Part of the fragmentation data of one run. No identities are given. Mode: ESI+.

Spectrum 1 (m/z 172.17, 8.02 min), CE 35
125.8924/22
130.9049/100
148.8852/11
153.9113/16
155.0504/9

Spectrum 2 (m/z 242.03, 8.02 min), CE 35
172.1169/4
200.8863/100
223.1028/7
236.1352/12

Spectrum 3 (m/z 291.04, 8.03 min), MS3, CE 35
112.2093/17
130.0368/15
147.1225/18
216.3573/25
225.0932/11
228.0663/11
249.2225/22
279.1831/100
280.1372/15
284.1110/5
284.8370/20

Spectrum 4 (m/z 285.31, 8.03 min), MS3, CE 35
216.6515/8
249.3590/16
270.2099/22
276.0873/9
279.2753/100

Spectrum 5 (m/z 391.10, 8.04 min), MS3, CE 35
149.0642/100
166.8989/44
260.7139/15
279.1405/69

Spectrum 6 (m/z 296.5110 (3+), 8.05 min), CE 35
146.9618/10
216.2411/8
249.1847/7
279.3447/16
285.3068/49
290.9309/100
311.7371/23
312.3629/9
353.9651/30
362.6614/13
363.4435/4
371.7064/22
372.3972/6
380.5141/30
412.3504/7

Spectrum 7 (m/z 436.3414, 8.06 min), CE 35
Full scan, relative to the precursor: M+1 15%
391.0259/100

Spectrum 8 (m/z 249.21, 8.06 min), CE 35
116.8555/7
158.9336/6
172.8543/100
209.8892/5
231.0986/6

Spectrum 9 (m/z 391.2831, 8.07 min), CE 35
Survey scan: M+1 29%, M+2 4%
149.1188/100
149.8511/22
200.8440/6
278.9065/22
279.8976/37
294.8470/11
296.2367/16
296.8648/8
319.1801/17
320.2365/66
352.0240/6
380.4471/7

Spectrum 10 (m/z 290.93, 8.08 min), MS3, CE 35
112.1417/10
129.0475/12
129.8373/6
146.9307/12
205.0240/5
216.1679/71
247.8740/8
249.1626/100
250.3330/6
266.3305/19
269.6390/18
275.7545/69
276.7074/14
279.2441/93
285.1596/68
286.0676/13

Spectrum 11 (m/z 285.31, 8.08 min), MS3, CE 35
229.8928/16
236.1230/7
249.2319/8
270.1810/73
273.3172/13
275.9886/16
279.1857/100

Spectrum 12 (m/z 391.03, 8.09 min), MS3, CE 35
112.7827/17
148.9180/31
166.9522/92
260.7583/12
279.0565/100

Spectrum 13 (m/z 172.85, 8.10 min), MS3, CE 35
114.7609/100

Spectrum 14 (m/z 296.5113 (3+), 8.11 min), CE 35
147.0103/6
249.2867/5
279.2896/14
285.2597/43
291.0099/100
311.7889/20
312.4183/4
353.9815/30
363.0292/8
371.6839/18
372.3862/4
380.2649/15
380.9505/13

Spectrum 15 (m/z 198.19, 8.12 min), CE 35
68.9275/34
80.9597/26
82.9490/97
91.0216/20
93.0093/56
94.9741/23
96.9420/76
100.0427/41
106.9989/61
111.0358/50
114.0362/41
121.0183/62
125.1174/15
156.9864/60
163.1388/19
180.1361/100
181.0621/34
191.9640/23

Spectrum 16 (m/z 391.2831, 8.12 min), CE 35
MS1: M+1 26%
149.0731/91
149.9019/91
166.8835/55
168.0205/35
279.3499/94
280.0604/100
298.8079/8
333.2699/6
335.1197/5
346.8181/11
348.7401/8
351.0337/9
374.2981/10

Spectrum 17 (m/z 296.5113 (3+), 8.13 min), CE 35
147.0729/4
279.3403/6
285.2531/25
290.9633/100
311.9065/16
353.9606/9
362.9629/7
371.6961/8
372.6063/5
380.2931/9
380.9538/7

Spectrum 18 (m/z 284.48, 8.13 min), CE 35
235.1861/17
244.1365/100
244.7716/17
253.1121/9
266.1631/10
267.0843/5
269.2663/23
272.9957/9

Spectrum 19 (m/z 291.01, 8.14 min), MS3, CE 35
130.1025/14
147.1316/25
155.9823/4
183.0984/7
216.1839/23
230.1196/21
249.2349/66
269.9844/8
275.9689/8
279.1747/100
285.1381/49

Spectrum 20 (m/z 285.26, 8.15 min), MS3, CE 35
110.0662/6
115.4042/10
230.9965/21
249.2399/17
250.1956/4
267.5451/8
269.6411/25
270.2632/64
279.4328/100

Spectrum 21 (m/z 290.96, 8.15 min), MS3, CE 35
109.9377/6
112.0936/7
146.8491/27
216.6253/15
228.1068/4
249.2288/28
269.9302/6
275.9619/27
279.2511/100
284.1970/7
285.2416/35

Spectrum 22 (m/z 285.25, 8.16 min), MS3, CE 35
266.1182/10
270.2924/59
279.2281/100

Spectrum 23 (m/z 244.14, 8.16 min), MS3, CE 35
155.9527/14
221.2605/16
221.8610/5
235.1768/100
236.4681/6

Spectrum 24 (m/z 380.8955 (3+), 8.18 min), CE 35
251.3648/18
260.1706/8
311.8909/100
364.3436/12
365.3839/9
369.3118/20
369.9331/17
371.3455/10
429.5152/15
489.1155/67
497.9447/16
498.5961/10
501.5204/9
507.1961/22
519.4355/47
520.4977/10
541.5342/13
622.3458/20

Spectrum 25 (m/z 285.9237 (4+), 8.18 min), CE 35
146.9666/9
229.9239/11
231.0997/9
234.6403/26
251.3192/53
254.0560/41
260.1909/12
270.3119/17
271.3115/9
274.8819/19
277.3010/100
311.8788/65
326.5318/66
332.3763/28
338.3403/64
380.4316/21
382.4805/15
429.5165/11

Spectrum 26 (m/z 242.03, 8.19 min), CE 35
200.8812/100
211.9876/9
224.0355/12

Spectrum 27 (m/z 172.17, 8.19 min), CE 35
112.9487/5
130.9397/100
153.9498/26
154.9690/12

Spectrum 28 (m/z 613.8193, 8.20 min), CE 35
568.9608/100

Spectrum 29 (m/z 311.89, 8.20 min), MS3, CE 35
101.0591/7
129.2703/16
129.9686/15
140.9406/19
146.9779/60
183.2362/30
211.0993/52
212.0195/7
231.1508/12
238.7404/6
252.6218/9
266.2822/18
271.9410/7
284.0224/92
289.3720/27
303.5275/100

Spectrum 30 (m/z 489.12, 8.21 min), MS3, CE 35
204.3284/4
231.2224/100
232.1009/18
411.9132/7
420.6365/9
458.5069/5
459.7314/6
480.4415/30

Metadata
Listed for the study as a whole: food metagenome, blank sample
Acquired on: LTQ-FT (Thermo Fisher Scientific)
This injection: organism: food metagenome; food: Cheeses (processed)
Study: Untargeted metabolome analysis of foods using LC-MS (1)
